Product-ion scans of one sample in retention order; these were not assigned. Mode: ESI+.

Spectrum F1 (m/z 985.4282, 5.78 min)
Tall, > 30 % | 985.428
Medium, 5–30 % | 981.456; 983.460; 925.405; 625.304; 207.119; 926.403; 866.388; 159.119; 371.165; 169.102; 483.272; 745.363; 579.343; 811.458; 864.414; 423.254
Short, ≤ 5 % | 924.436

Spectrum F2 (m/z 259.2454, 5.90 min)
Tall, > 30 % | 230.248; 240.233
Medium, 5–30 % | 259.248; 231.253; 212.241
Short, ≤ 5 % | 232.248; 228.976; 241.257

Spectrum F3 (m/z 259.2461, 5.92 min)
Tall, > 30 % | 230.248; 240.233
Medium, 5–30 % | 259.245; 231.252; 241.236; 212.237
Short, ≤ 5 % | 232.251; 213.240

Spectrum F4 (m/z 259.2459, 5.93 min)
Tall, > 30 % | 230.247; 240.233
Medium, 5–30 % | 231.252; 259.245; 212.237; 241.233
Short, ≤ 5 % | 153.201; 240.271; 215.025

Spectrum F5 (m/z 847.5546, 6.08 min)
Tall, > 30 % | 435.270; 347.182
Medium, 5–30 % | 436.271; 182.055; 266.148; 348.186; 417.259; 307.158; 295.157; 418.271
Short, ≤ 5 % | 223.146; 437.194; 319.179; 845.533; 308.155; 195.064; 843.524; 437.249

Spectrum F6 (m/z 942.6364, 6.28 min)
Tall, > 30 % | 942.639
Medium, 5–30 % | 133.086; 177.111; 291.230; 89.059; 247.208; 131.069; 292.235; 939.425; 925.613; 861.474
Short, ≤ 5 % | 940.419; 248.214; 862.482; 939.560; 159.107; 175.095; 163.078

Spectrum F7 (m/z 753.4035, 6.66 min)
Tall, > 30 % | 753.402; 751.425
Medium, 5–30 % | 693.381; 751.510; 633.358; 691.402; 750.420; 453.296; 750.505; 511.340; 573.335; 634.362; 87.045; 574.344; 571.357; 694.398; 133.088; 513.326

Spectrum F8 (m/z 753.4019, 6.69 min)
Tall, > 30 % | 753.404; 751.513; 751.426
Medium, 5–30 % | 693.383; 750.499; 633.361; 694.384; 573.342; 691.409; 513.317; 511.345; 453.305; 750.415; 291.231; 695.388; 247.209; 692.416; 631.379

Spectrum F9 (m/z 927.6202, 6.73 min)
Tall, > 30 % | 927.625
Medium, 5–30 % | 925.483; 923.668
Short, ≤ 5 % | 924.662; 89.060; 923.502; 805.442; 924.502; 865.453; 685.391; 863.480; 865.492; 565.346; 746.427; 867.466; 177.115; 159.114; 624.403

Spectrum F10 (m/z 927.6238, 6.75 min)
Tall, > 30 % | 927.623
Medium, 5–30 % | 925.477; 923.671; 923.497
Short, ≤ 5 % | 924.505; 133.087; 865.442; 685.395; 625.381; 925.672; 686.391; 924.678; 89.059; 805.434; 745.412; 866.455; 744.438; 505.329

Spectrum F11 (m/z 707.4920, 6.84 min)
Tall, > 30 % | 707.492
Short, ≤ 5 % | 704.542; 705.438; 133.087; 89.060; 705.555; 184.070

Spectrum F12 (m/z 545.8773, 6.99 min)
Tall, > 30 % | 89.059; 545.876; 133.085; 117.090; 537.364; 177.111; 439.263
Medium, 5–30 % | 197.226; 378.222; 144.079; 544.370; 186.126; 537.856; 232.131; 375.262; 377.217; 155.097; 428.777

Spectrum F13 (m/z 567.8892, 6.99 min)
Tall, > 30 % | 89.061; 133.090; 567.890; 177.111; 144.079; 556.900; 559.382; 559.870; 461.261; 99.115
Medium, 5–30 % | 565.348; 461.760; 566.378; 87.046; 232.132; 352.250; 265.175; 557.902

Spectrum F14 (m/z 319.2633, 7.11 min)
Tall, > 30 % | 113.060; 319.266; 87.045
Medium, 5–30 % | 121.100; 95.086; 81.071; 95.050; 114.063; 123.117; 301.250; 173.133; 219.214; 245.226; 105.070; 163.147; 137.131; 133.097; 119.085

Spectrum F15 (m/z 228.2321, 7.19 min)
Tall, > 30 % | 228.235
Medium, 5–30 % | 84.079; 112.122; 95.084
Short, ≤ 5 % | 163.148; 143.086; 187.098; 210.222

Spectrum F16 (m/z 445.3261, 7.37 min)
Tall, > 30 % | 133.085; 89.061; 177.114; 283.265
Medium, 5–30 % | 124.084; 117.090; 222.139; 134.083; 186.119; 168.114; 374.236; 97.100; 85.097; 232.132; 340.717; 164.101; 353.211; 155.102

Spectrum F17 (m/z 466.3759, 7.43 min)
Tall, > 30 % | 165.092; 427.353
Medium, 5–30 % | 428.363; 421.363; 191.099; 133.084; 450.410; 429.366; 90.066; 145.099; 233.217; 121.106; 95.088; 159.078; 346.830; 101.062; 166.097; 205.115

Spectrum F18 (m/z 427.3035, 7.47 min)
Tall, > 30 % | 427.303
Medium, 5–30 % | 425.288; 271.248
Short, ≤ 5 % | 422.146; 144.081; 221.109; 391.332; 167.067; 165.087; 165.126; 133.084; 159.121; 409.351; 111.115; 125.097; 177.113; 390.306; 255.201

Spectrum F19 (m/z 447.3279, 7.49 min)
Tall, > 30 % | 283.264
Medium, 5–30 % | 284.263; 98.984; 183.173; 445.295; 343.322; 193.119; 81.069; 103.035; 140.996; 445.243; 281.161; 113.095
Short, ≤ 5 % | 239.142; 80.976; 239.168; 240.189; 231.082

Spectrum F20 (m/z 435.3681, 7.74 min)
Tall, > 30 % | 98.984; 116.994
Medium, 5–30 % | 79.058; 333.199; 97.106; 205.193; 89.064; 293.045; 310.294; 165.147; 208.054; 391.351; 85.100; 297.274; 377.267; 216.072; 263.174
Short, ≤ 5 % | 291.265

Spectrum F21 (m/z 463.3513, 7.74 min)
Tall, > 30 % | 89.060; 405.294; 297.271; 310.278; 323.294; 239.149; 443.353; 435.369; 225.047; 403.322; 305.221; 406.299; 340.932; 354.247; 135.119; 448.080; 267.146; 99.113

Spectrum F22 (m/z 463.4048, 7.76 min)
Tall, > 30 % | 461.289; 239.144; 133.087; 299.055; 310.282; 405.294; 231.140; 406.255; 86.104; 311.288; 315.270; 399.368; 147.116; 240.123; 138.094; 297.282; 363.207; 139.078

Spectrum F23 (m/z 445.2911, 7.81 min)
Tall, > 30 % | 445.294
Medium, 5–30 % | 297.281; 109.099; 264.273; 383.223; 323.295; 443.346; 131.088; 127.079; 441.879; 191.101; 266.251; 97.100; 110.109; 135.120; 139.140; 399.252; 107.088

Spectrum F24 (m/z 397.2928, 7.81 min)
Tall, > 30 % | 397.294
Medium, 5–30 % | 311.296; 109.102; 163.149; 286.260; 133.040; 215.181; 309.280; 280.259; 378.281; 395.270; 394.175; 299.169; 169.198

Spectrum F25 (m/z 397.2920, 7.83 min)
Tall, > 30 % | 397.293
Medium, 5–30 % | 183.079; 141.138; 155.104; 131.067; 109.096; 177.091; 191.144; 137.133; 184.176; 326.258; 395.363; 145.093; 135.118; 237.123

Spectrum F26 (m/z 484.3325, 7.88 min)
Tall, > 30 % | 311.295
Medium, 5–30 % | 312.298; 267.270; 89.059; 87.047; 81.033; 83.087; 133.085
Short, ≤ 5 % | 95.088; 117.089; 166.083; 377.202; 464.298; 98.108; 429.273; 124.071; 177.112; 330.241

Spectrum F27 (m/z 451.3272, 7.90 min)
Tall, > 30 % | 311.298
Medium, 5–30 % | 133.086; 98.983; 177.115; 312.294; 89.061; 183.174; 85.103; 132.105; 395.311; 142.087; 80.055; 155.100; 267.179
Short, ≤ 5 % | 134.085; 283.164; 314.314; 207.111

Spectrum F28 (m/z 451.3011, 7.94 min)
Tall, > 30 % | 311.291
Medium, 5–30 % | 133.085; 98.983; 451.303; 312.303; 183.172; 221.139; 89.063; 157.001; 102.063; 231.000; 172.117; 307.158; 168.028; 449.342; 98.106; 312.261; 87.057

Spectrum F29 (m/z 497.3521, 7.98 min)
Tall, > 30 % | 497.347
Medium, 5–30 % | 98.985; 481.300; 477.393; 437.353; 205.110; 495.570; 495.822; 451.382; 494.490
Short, ≤ 5 % | 495.319; 89.059; 102.079; 145.087; 133.085; 491.971; 495.408; 495.453

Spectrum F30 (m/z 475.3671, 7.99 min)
Tall, > 30 % | 311.295
Medium, 5–30 % | 283.268; 312.293; 133.084; 117.090
Short, ≤ 5 % | 131.095; 209.106; 355.230; 205.112; 310.842; 193.122; 153.093; 267.271; 313.296; 199.119; 210.112; 89.056; 99.117

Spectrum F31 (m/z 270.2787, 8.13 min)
Tall, > 30 % | 270.281
Medium, 5–30 % | 83.085; 252.272; 82.076; 125.130; 203.881
Short, ≤ 5 % | 187.148

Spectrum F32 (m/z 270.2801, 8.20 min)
Tall, > 30 % | 242.977; 85.100; 81.068; 238.256; 97.100; 98.093

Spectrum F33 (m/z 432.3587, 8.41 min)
Tall, > 30 % | 98.984; 432.364
Medium, 5–30 % | 191.108; 151.077; 135.082; 164.083; 192.112; 325.310; 210.990; 98.959
Short, ≤ 5 % | 116.993; 265.111; 83.086; 180.984; 415.349; 163.956; 189.098; 413.308

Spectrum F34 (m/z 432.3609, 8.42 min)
Tall, > 30 % | 98.984; 432.357; 191.108
Medium, 5–30 % | 116.996; 189.093; 152.083; 164.084; 151.074; 192.112; 414.349; 174.101; 213.002; 267.176; 176.081; 293.285; 153.087; 295.294
Short, ≤ 5 % | 217.007

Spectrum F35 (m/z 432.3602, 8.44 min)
Tall, > 30 % | 98.984; 191.105
Medium, 5–30 % | 432.361; 163.074; 267.170; 197.011; 325.307; 189.093; 192.110; 283.090; 152.079; 326.330; 116.997; 231.012
Short, ≤ 5 % | 161.058; 178.995; 229.016; 151.075

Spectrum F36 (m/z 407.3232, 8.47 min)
Tall, > 30 % | 98.985
Medium, 5–30 % | 309.279; 405.313; 160.103; 217.195; 404.360; 405.276; 184.135; 277.207; 405.354; 239.144; 267.174; 126.963; 137.133
Short, ≤ 5 % | 207.114

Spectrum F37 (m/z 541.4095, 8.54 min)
Tall, > 30 % | 541.406
Medium, 5–30 % | 87.043
Short, ≤ 5 % | 282.285; 538.379; 313.310; 312.298; 297.731; 177.112; 108.083; 373.100; 203.132; 283.258; 520.208; 538.869; 248.127; 300.299; 366.135; 133.083

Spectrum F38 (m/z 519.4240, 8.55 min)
Tall, > 30 % | 311.295
Medium, 5–30 % | 461.359; 312.295; 516.360; 463.367; 111.121; 517.327; 516.418; 186.130; 517.387; 457.369; 102.067; 177.116; 233.171; 265.163; 320.336; 133.086; 299.052

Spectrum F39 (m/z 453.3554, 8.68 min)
Tall, > 30 % | 453.352; 98.984
Medium, 5–30 % | 426.250; 88.050; 87.041; 337.216; 351.111; 132.112; 271.178; 434.407; 282.155; 340.292; 257.132
Short, ≤ 5 % | 311.230

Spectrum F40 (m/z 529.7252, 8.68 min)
Tall, > 30 % | 117.089; 175.135; 233.175
Medium, 5–30 % | 339.326; 204.150; 527.425; 450.411; 137.113; 194.196; 279.025; 273.238; 407.297; 483.352; 239.164; 367.270; 167.068; 234.180; 87.049

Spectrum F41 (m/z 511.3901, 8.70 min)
Tall, > 30 % | 508.543; 509.382; 451.404; 137.130; 405.305; 256.261; 283.267; 392.356; 89.059; 173.120; 231.252; 271.254; 379.191; 469.292
Medium, 5–30 % | 172.980; 495.454; 509.424; 109.103

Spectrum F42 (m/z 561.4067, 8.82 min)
Tall, > 30 % | 310.311; 282.278; 559.381; 124.087
Medium, 5–30 % | 281.291; 283.282; 117.091; 371.345; 175.138; 309.322; 125.091; 242.013; 559.466; 516.886; 83.087; 215.142; 513.371; 311.308

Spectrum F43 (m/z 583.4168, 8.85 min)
Tall, > 30 % | 583.420
Medium, 5–30 % | 558.015; 581.286
Short, ≤ 5 % | 580.366; 455.992; 155.182; 540.984; 309.192; 365.875; 89.061; 161.139; 170.114; 283.269; 153.165; 186.146; 210.918; 222.131; 242.289

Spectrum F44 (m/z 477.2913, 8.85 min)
Tall, > 30 % | 98.984
Medium, 5–30 % | 435.362; 267.172; 116.993; 436.363
Short, ≤ 5 % | 309.103; 251.047; 311.285; 85.099

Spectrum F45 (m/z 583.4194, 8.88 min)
Tall, > 30 % | 583.419
Medium, 5–30 % | 558.012; 393.974; 246.229; 89.061; 95.084; 212.916; 221.136; 280.261; 536.551
Short, ≤ 5 % | 400.223; 282.282; 101.098; 111.115; 152.074; 175.135; 331.085; 565.409

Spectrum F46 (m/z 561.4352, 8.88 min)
Tall, > 30 % | 282.280; 310.311
Medium, 5–30 % | 124.086; 327.341; 299.303; 309.323; 559.389; 281.298; 339.322; 244.164; 559.479; 283.289
Short, ≤ 5 % | 107.085; 117.091; 214.150; 98.984; 108.091; 340.335

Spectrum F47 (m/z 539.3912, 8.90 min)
Tall, > 30 % | 539.390; 282.278; 537.533
Medium, 5–30 % | 175.133; 281.291; 299.069; 283.291; 98.982; 299.315; 198.909; 537.576; 200.920; 204.926; 254.248; 177.107; 97.100; 173.135; 477.275

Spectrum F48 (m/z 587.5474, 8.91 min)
Tall, > 30 % | 587.552; 585.474; 558.024
Medium, 5–30 % | 559.009; 117.090; 81.068; 175.133; 503.266; 583.361; 167.957; 403.336; 297.249; 115.076; 185.124; 186.104; 464.213; 244.166; 232.951

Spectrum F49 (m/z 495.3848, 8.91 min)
Tall, > 30 % | 98.984
Medium, 5–30 % | 457.338; 435.365; 267.171; 141.053
Short, ≤ 5 % | 476.390; 164.060; 95.075; 456.413; 152.075; 493.241; 493.331; 437.372; 128.110; 157.124; 127.142; 435.305; 116.968

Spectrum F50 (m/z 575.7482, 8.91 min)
Tall, > 30 % | 117.090; 573.367; 283.258; 176.143; 177.113; 186.125; 255.156; 101.100; 175.129; 221.151; 244.157; 572.425; 195.113; 233.182; 158.980; 81.071; 109.105; 339.291

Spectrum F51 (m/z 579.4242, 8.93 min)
Tall, > 30 % | 579.425
Medium, 5–30 % | 117.090; 279.234; 297.242; 175.137; 243.080; 576.420
Short, ≤ 5 % | 119.088; 244.164; 559.465; 193.199; 561.501; 118.090; 233.175; 235.166; 282.285; 240.991; 298.246

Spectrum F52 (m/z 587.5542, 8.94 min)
Tall, > 30 % | 587.549; 586.050; 558.013; 585.464
Medium, 5–30 % | 559.024; 87.046; 117.092; 333.022; 245.935; 455.980; 213.901; 111.117; 395.302; 433.244; 433.983; 493.994; 154.046; 291.208

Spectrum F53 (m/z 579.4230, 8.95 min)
Tall, > 30 % | 579.422
Medium, 5–30 % | 117.090; 215.149; 175.136; 308.290; 297.239; 81.030; 263.240; 282.287
Short, ≤ 5 % | 576.345; 125.133; 563.534; 577.486; 446.284; 133.098; 272.832; 131.065; 177.139

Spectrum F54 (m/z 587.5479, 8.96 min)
Tall, > 30 % | 587.550; 586.047
Medium, 5–30 % | 558.016; 585.467; 584.418; 585.421; 532.256; 98.983
Short, ≤ 5 % | 117.088; 115.078; 149.106; 305.708; 257.187; 361.756; 245.929; 344.762; 393.964; 585.038

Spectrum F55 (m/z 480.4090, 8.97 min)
Tall, > 30 % | 98.985
Medium, 5–30 % | 268.177; 437.361; 436.375; 311.305; 198.184; 200.193; 383.201; 311.141; 173.008; 435.364; 116.994; 175.149; 163.150; 233.171; 359.168; 221.151; 85.017

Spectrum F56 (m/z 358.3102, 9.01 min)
Tall, > 30 % | 358.307
Medium, 5–30 % | 340.359; 343.281; 138.043; 99.047; 88.077; 79.058; 314.107; 111.116; 259.154; 119.084; 342.279; 255.163; 266.287; 133.103; 136.122; 330.045

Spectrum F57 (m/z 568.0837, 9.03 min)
Tall, > 30 % | 565.567; 310.311; 282.280; 566.568
Medium, 5–30 % | 327.337; 299.305; 311.313; 283.283; 281.295; 309.326; 175.134; 117.091; 328.339
Short, ≤ 5 % | 300.309; 233.176; 204.156

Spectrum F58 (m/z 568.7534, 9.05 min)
Tall, > 30 % | 310.310; 282.280; 565.568; 566.570; 283.283
Medium, 5–30 % | 311.315; 327.336; 299.306; 281.297; 117.091; 309.326; 175.132; 328.338
Short, ≤ 5 % | 284.283; 233.174; 312.317; 300.312; 115.077

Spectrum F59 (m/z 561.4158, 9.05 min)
Tall, > 30 % | 282.279; 310.311
Medium, 5–30 % | 124.086; 559.386; 309.325; 281.297; 327.338; 299.306; 117.088; 311.309
Short, ≤ 5 % | 515.327; 559.524; 387.362; 87.043; 376.063; 185.963; 283.278; 165.088

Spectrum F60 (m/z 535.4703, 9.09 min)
Tall, > 30 % | 282.279; 535.476
Medium, 5–30 % | 283.277; 198.911; 281.298; 533.406; 299.303; 257.261; 199.908; 499.260; 121.109; 283.175; 493.215; 159.112; 209.159; 98.980; 117.093; 242.107

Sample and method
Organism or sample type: Homo sapiens
Mass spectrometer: maXis
Study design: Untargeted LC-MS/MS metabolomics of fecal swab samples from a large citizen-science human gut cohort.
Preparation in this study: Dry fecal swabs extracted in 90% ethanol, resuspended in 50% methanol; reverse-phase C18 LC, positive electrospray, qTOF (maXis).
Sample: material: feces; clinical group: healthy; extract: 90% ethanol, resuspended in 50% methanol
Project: AmericanGut3K dataset
